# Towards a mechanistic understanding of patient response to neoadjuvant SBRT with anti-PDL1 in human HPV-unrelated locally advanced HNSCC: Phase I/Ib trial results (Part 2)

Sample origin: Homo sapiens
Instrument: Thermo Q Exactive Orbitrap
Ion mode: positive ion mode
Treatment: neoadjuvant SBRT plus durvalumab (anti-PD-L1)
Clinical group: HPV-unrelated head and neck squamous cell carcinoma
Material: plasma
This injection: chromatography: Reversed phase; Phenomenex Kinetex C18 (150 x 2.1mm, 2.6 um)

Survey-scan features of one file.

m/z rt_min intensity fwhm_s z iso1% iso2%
82.065 1.74 2.1e6 8 1 5 -
344.227 1.74 2.0e6 1 1 13 -
227.175 1.74 6.0e5 2 - - -
358.207 1.74 5.4e5 1 - - -
100.076 1.74 4.9e5 4 - - -
80.049 1.74 4.7e6 18 1 5 -
388.253 1.74 2.5e6 1 1 16 -
432.280 1.74 1.6e6 1 - - -
246.170 1.74 1.4e6 1 - - -
251.052 1.74 6.6e5 1 - - -
402.233 1.74 5.5e5 1 - - -
246.097 1.74 4.1e5 1 - - -
229.070 1.74 3.8e5 1 - - -
183.065 1.74 3.8e5 1 - - -
476.306 1.75 9.6e5 1 - - -
79.042 1.75 6.0e5 9 - - -
737.508 1.76 4.1e5 1 3 67 -
84.081 1.76 4.5e7 8 1 6 -
392.154 1.76 1.6e6 2 1 19 -
199.096 1.76 4.5e5 2 - - -
265.118 1.77 7.2e6 2 1 14 -
243.134 1.77 6.1e5 2 - - -
287.100 1.77 5.5e5 2 - - -
130.050 1.77 4.3e5 2 - - -
498.107 1.78 1.1e6 2 1 23 58
286.201 1.79 2.8e6 1 1 17 -
218.211 1.79 1.2e6 1 - - -
258.185 1.80 8.2e5 2 1 19 -
310.201 1.81 4.4e6 2 1 18 -
272.200 1.81 7.7e6 2 1 18 1
135.084 1.81 1.0e6 3 - - -
240.180 1.81 6.7e5 2 - - -
113.017 1.81 4.2e5 9 - - -
221.078 1.82 1.1e7 2 1 11 -
111.020 1.82 7.8e6 9 - - -
111.519 1.82 5.2e6 15 1 5 -
288.216 1.82 4.8e6 2 1 16 -
112.018 1.82 3.2e6 9 - - -
199.096 1.82 2.8e6 1 1 10 -
163.075 1.82 2.0e6 1 - - -
134.060 1.82 1.7e6 2 1 7 -
118.086 1.82 1.2e6 6 - - -
125.060 1.82 9.9e5 1 - - -
216.123 1.82 8.0e5 1 - - -
151.075 1.82 7.5e5 2 - - -
102.128 1.82 4.7e5 10 - - -
90.507 1.82 4.5e5 6 - - -
169.038 1.82 3.6e5 2 - - -
312.216 1.82 3.9e5 2 - - -
271.165 1.83 5.6e5 2 - - -
235.057 1.84 1.1e7 2 1 11 -
230.102 1.84 3.1e6 1 1 9 -
149.060 1.84 3.0e6 2 1 9 -
167.070 1.84 2.6e6 2 1 9 -
213.196 1.84 1.8e6 2 1 12 -
246.242 1.84 1.7e6 1 1 14 -
213.075 1.84 1.7e6 1 1 11 -
310.021 1.84 1.1e6 2 - - -
176.028 1.84 1.0e6 2 - - -
311.019 1.84 9.6e5 2 - - -
176.526 1.84 5.0e5 2 - - -
308.021 1.84 4.8e5 2 - - -
109.522 1.84 4.3e5 9 - - -
177.025 1.84 4.1e5 2 - - -
257.039 1.84 3.7e5 2 - - -
314.232 1.85 2.4e6 2 1 18 -
585.270 1.85 8.1e5 2 1 38 -
137.132 1.85 5.5e5 2 1 9 -
292.065 1.85 4.5e5 1 - - -
212.068 1.85 3.7e5 2 - - -
275.038 1.85 5.6e6 2 1 16 59
156.991 1.85 2.3e6 7 1 4 39
105.953 1.85 6.5e5 2 - - -
524.370 1.85 5.8e5 7 - - -
279.032 1.85 5.4e5 1 - - -
520.339 1.85 3.9e5 7 1 38 -
306.080 1.86 2.8e6 2 1 18 63
110.020 1.86 2.5e6 8 - - -
131.533 1.86 1.4e6 10 - - -
199.015 1.86 1.3e6 7 1 6 -
181.014 1.86 1.2e6 7 1 7 38
111.522 1.86 6.6e5 8 - - -
223.988 1.86 5.8e5 8 - - -
132.531 1.86 5.5e5 10 - - -
215.983 1.86 4.7e5 7 - - -
112.021 1.86 3.9e5 14 - - -
316.248 1.87 7.4e6 2 1 18 -
424.159 1.88 5.4e5 2 1 19 -
90.507 1.88 3.7e5 4 - - -
297.146 1.88 4.2e5 4 - - -
83.060 1.90 1.1e8 11 1 5 -
496.339 1.90 4.9e7 3 1 26 4
274.273 1.90 6.6e6 1 1 17 -
241.227 1.90 2.4e6 2 1 15 -
518.321 1.90 1.4e6 4 1 24 -
97.076 1.90 1.1e6 9 - - -
342.263 1.90 9.6e5 2 1 23 -
84.057 1.90 8.4e5 11 1 4 -
114.073 1.90 6.4e5 8 - - -
297.645 1.90 5.8e5 4 2 33 -
301.284 1.90 4.2e5 2 - - -
230.247 1.90 7.0e5 1 1 16 -
290.268 1.90 4.4e5 1 - - -
101.071 1.90 3.9e5 11 - - -
144.982 1.93 1.8e8 6 1 4 46
522.354 1.93 1.3e7 3 1 28 4
103.955 1.93 6.8e6 6 1 2 40
512.334 1.93 1.9e6 1 1 22 4
145.979 1.93 1.2e6 6 - - -
230.247 1.93 1.1e6 1 1 13 -
344.279 1.93 9.3e5 2 1 18 -
226.180 1.93 5.9e5 2 1 14 -
147.977 1.93 5.7e5 6 - - -
171.149 1.93 4.6e5 2 1 10 -
544.336 1.93 4.3e5 4 1 27 -
244.190 1.93 4.3e5 2 - - -
158.998 1.93 3.8e5 6 - - -
370.294 1.95 8.2e5 1 1 20 -
239.117 1.95 3.9e5 2 1 17 -
269.258 1.95 4.3e5 2 1 21 -
758.568 1.97 1.9e6 6 1 44 -
703.574 1.97 1.8e6 6 1 41 -
806.568 1.97 1.1e6 6 1 50 28
760.583 1.97 1.1e6 6 1 44 12
786.600 1.97 9.9e5 6 1 44 24
782.568 1.97 6.1e5 6 1 52 -
343.295 1.97 5.1e5 1 1 16 -
784.583 1.97 4.4e5 6 1 40 -
223.096 1.97 4.3e5 1 - - -
181.086 1.97 4.0e5 1 - - -
338.341 2.48 4.9e5 3 1 25 2
324.326 2.65 3.8e5 3 1 22 2
101.071 3.36 6.1e5 44 - - -
80.948 3.73 3.7e5 7 - - -
144.982 3.73 8.7e6 3 1 4 45
105.042 3.73 1.1e6 8 1 4 -
102.128 3.73 3.6e5 6 1 6 -
111.039 3.78 6.0e5 3 - - -
89.507 3.79 5.8e6 1 - - -
132.531 3.79 4.4e6 9 - - -
90.507 3.79 2.4e6 2 - - -
94.045 3.79 2.2e6 5 - - -
122.547 3.80 1.0e6 5 - - -
90.526 3.80 6.3e5 6 - - -
114.519 3.80 4.5e5 5 - - -
205.017 3.80 6.6e6 4 1 6 62
163.990 3.80 2.9e6 4 - - -
496.339 3.80 2.4e6 3 1 24 4
758.569 3.80 1.6e6 4 1 44 -
209.013 3.80 1.5e6 7 - - -
103.507 3.80 1.4e6 5 - - -
213.011 3.80 1.4e6 4 - - -
171.985 3.80 1.3e6 5 - - -
703.574 3.80 9.0e5 4 1 46 8
173.982 3.80 7.9e5 4 1 18 62
215.008 3.80 7.7e5 4 - - -
520.339 3.80 6.3e5 4 1 36 -
123.040 3.80 6.0e5 15 1 16 -
760.583 3.80 5.9e5 5 1 46 18
98.961 3.80 5.5e5 5 - - -
165.991 3.80 4.9e5 7 - - -
102.535 3.80 4.6e5 4 - - -
184.946 3.80 4.4e5 5 - - -
203.021 3.80 3.9e5 3 - - -
131.533 3.81 1.2e7 9 - - -
102.034 3.81 5.7e6 5 - - -
114.017 3.81 5.2e6 4 - - -
223.988 3.81 4.4e6 8 1 4 3
111.521 3.81 4.0e6 17 - - -
115.015 3.81 2.6e6 5 - - -
102.509 3.81 2.5e6 5 - - -
190.979 3.81 2.4e6 14 - - -
116.015 3.81 1.9e6 4 - - -
132.035 3.81 1.3e6 6 - - -
139.018 3.81 1.2e6 7 - - -
180.950 3.81 1.1e6 5 - - -
104.507 3.81 9.6e5 5 - - -
149.988 3.81 9.6e5 5 - - -
182.947 3.81 9.5e5 5 - - -
140.951 3.81 9.0e5 16 - - -
167.013 3.81 9.0e5 9 - - -
124.956 3.81 8.3e5 17 - - -
119.014 3.81 8.3e5 8 - - -
524.370 3.81 8.0e5 4 1 27 -
296.146 3.81 7.9e5 4 2 33 -
522.355 3.81 7.8e5 3 1 34 -
140.991 3.81 7.1e5 18 - - -
406.747 3.81 6.9e5 4 2 55 -
221.977 3.81 5.5e5 5 - - -
786.600 3.81 5.5e5 4 1 56 19
217.007 3.81 5.3e5 4 - - -
95.502 3.81 5.0e5 4 - - -
101.071 3.81 4.4e5 14 - - -
182.018 3.81 4.1e5 16 - - -
219.976 3.81 4.0e5 18 - - -
89.507 3.81 1.1e7 2 - - -
130.522 3.81 2.4e6 4 - - -
93.504 3.81 1.6e6 5 - - -
91.504 3.81 1.4e6 8 - - -
94.502 3.81 9.3e5 4 - - -
